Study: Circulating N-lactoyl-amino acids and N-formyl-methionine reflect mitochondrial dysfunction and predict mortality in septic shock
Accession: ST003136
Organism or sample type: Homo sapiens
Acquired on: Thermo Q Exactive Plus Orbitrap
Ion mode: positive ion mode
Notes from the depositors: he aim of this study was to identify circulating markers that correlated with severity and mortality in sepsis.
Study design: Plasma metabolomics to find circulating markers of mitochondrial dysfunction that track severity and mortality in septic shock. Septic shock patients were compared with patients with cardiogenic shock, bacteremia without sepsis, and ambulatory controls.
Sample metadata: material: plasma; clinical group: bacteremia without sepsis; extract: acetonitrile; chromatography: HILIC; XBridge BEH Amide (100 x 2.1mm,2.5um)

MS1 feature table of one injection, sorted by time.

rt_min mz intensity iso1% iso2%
2.76 142.061 4.3e5 - -
2.76 301.155 1.5e5 - -
2.76 310.187 1.5e5 - -
2.76 291.222 1.4e5 - -
2.76 240.159 7.7e4 - -
2.76 518.335 5.8e4 37 -
2.76 310.177 5.3e4 - -
2.76 283.051 5.0e4 - -
2.76 307.263 4.8e4 - -
2.78 245.096 2.0e5 13 -
2.80 271.165 7.8e5 14 -
2.80 414.300 7.6e5 29 -
2.80 451.325 6.9e5 - -
2.80 235.119 6.8e5 12 -
2.80 146.081 3.3e5 - -
2.80 512.336 9.9e4 32 -
2.80 158.081 7.8e4 - -
2.80 290.230 6.7e4 - -
2.80 204.134 6.4e4 - -
2.80 199.108 5.7e4 - -
2.80 189.056 5.6e4 - -
2.82 174.113 4.1e5 8 -
2.82 156.102 1.9e5 - -
2.82 212.103 1.3e5 - -
2.82 137.046 1.3e5 - -
2.82 248.168 1.2e5 - -
2.82 332.183 1.2e5 22 -
2.82 198.062 8.3e4 - -
2.82 196.094 6.0e4 - -
2.82 257.101 5.4e4 - -
2.84 167.074 1.2e5 - -
2.86 135.997 1.0e5 - -
2.86 234.085 9.7e4 - -
2.86 291.214 4.9e4 - -
2.88 132.987 1.9e5 - -
2.88 207.105 6.6e4 - -
2.88 496.305 5.2e4 - -
2.88 105.066 5.0e4 - -
2.90 293.147 8.4e5 12 -
2.90 140.082 5.3e5 6 -
2.90 360.274 3.1e5 21 -
2.90 309.121 1.7e5 - -
2.90 375.098 5.7e4 - -
2.90 138.074 5.5e4 - -
2.92 577.244 2.4e5 - -
2.92 209.092 8.0e4 - -
2.92 181.069 7.0e4 - -
2.92 100.039 4.9e4 - -
2.96 281.113 7.9e5 13 -
2.96 105.034 5.9e5 9 -
2.96 488.277 2.6e5 32 -
2.96 319.069 2.4e5 - -
2.96 125.071 1.7e5 - -
2.96 523.288 1.5e5 31 -
2.96 100.112 1.5e5 - -
2.96 143.082 1.3e5 - -
2.96 194.085 1.2e5 - -
2.96 139.087 1.2e5 - -
2.96 386.124 9.9e4 23 -
2.96 231.074 8.8e4 - -
2.96 599.226 8.4e4 - -
2.96 593.218 7.9e4 - -
2.96 921.618 5.0e4 - -
2.98 303.095 1.2e6 13 -
2.98 472.303 1.1e6 30 6
2.98 180.066 7.1e5 - -
2.98 137.071 7.1e5 - -
2.98 122.081 5.7e5 5 -
2.98 190.050 2.7e5 11 -
2.98 479.229 1.8e5 31 -
2.98 197.084 1.7e5 - -
2.98 166.072 1.6e5 - -
2.98 176.043 1.4e5 - -
2.98 195.077 1.3e5 - -
2.98 120.044 1.2e5 - -
2.98 209.129 1.0e5 - -
2.98 202.047 9.7e4 - -
2.98 188.054 9.5e4 - -
2.98 578.247 9.3e4 - -
2.98 219.066 7.9e4 - -
2.98 288.088 7.7e4 - -
2.98 430.162 7.5e4 - -
2.98 185.092 7.4e4 - -
2.98 187.108 7.0e4 - -
2.98 245.186 6.7e4 - -
2.98 145.076 6.6e4 - -
2.98 757.399 6.6e4 41 -
2.98 335.067 6.6e4 - -
2.98 265.116 6.3e4 - -
2.98 484.290 5.6e4 - -
2.98 110.071 5.3e4 - -
2.98 312.126 5.3e4 - -
2.98 289.071 4.9e4 - -
2.98 593.182 4.9e4 - -
3.01 112.051 7.5e5 5 -
3.01 494.285 1.5e5 34 -
3.01 590.181 1.1e5 - -
3.01 344.156 7.7e4 - -
3.01 646.319 6.8e4 - -
3.01 135.092 5.0e4 - -
